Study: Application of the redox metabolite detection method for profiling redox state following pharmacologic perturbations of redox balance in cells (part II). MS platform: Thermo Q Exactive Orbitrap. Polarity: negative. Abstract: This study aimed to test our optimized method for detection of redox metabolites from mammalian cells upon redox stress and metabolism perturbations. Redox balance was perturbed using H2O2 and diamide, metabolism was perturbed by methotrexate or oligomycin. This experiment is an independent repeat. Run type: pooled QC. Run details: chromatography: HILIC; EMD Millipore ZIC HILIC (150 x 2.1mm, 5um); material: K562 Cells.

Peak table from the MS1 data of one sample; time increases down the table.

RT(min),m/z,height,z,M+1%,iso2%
11.42,372.004,1.2e5,1,20,-
11.44,94.981,1.0e6,-,-,-
11.44,371.539,4.3e5,-,-,-
11.44,440.133,4.1e5,1,20,-
11.44,297.883,1.7e5,-,-,-
11.44,282.963,1.6e5,-,-,-
11.44,197.977,1.2e5,-,-,-
11.44,197.996,1.2e5,-,-,-
11.44,361.019,1.1e5,-,-,-
11.44,201.136,1.1e5,-,-,-
11.44,161.009,9.6e4,-,-,-
11.44,170.028,7.6e4,-,-,-
11.44,580.959,6.9e4,-,-,-
11.44,282.953,6.5e4,-,-,-
11.48,744.088,4.4e5,1,27,-
11.48,304.945,1.1e5,-,-,-
11.48,402.922,1.0e5,-,-,-
11.48,206.031,7.0e4,-,-,-
11.51,219.563,2.3e5,2,26,-
11.51,241.060,1.6e5,-,-,-
11.51,372.041,1.0e5,2,29,-
11.51,275.018,8.4e4,-,-,-
11.51,289.068,8.0e4,-,-,-
11.51,412.870,6.4e4,-,-,-
11.55,118.999,1.0e6,-,-,-
11.55,128.035,7.3e5,-,-,-
11.55,353.009,1.2e5,1,22,-
11.55,434.865,9.7e4,-,-,-
11.55,220.900,9.6e4,-,-,-
11.55,206.968,8.0e4,-,-,-
11.57,643.120,2.7e5,1,25,17
11.58,129.019,7.0e5,1,6,-
11.58,106.996,4.3e5,-,-,-
11.58,295.031,5.6e4,-,-,-
11.60,321.055,8.1e4,2,37,-
11.62,149.009,2.6e5,-,-,-
11.62,146.046,2.5e5,-,-,-
11.62,367.053,2.5e5,-,-,-
11.62,152.989,2.4e5,-,-,-
11.62,197.996,1.2e5,-,-,-
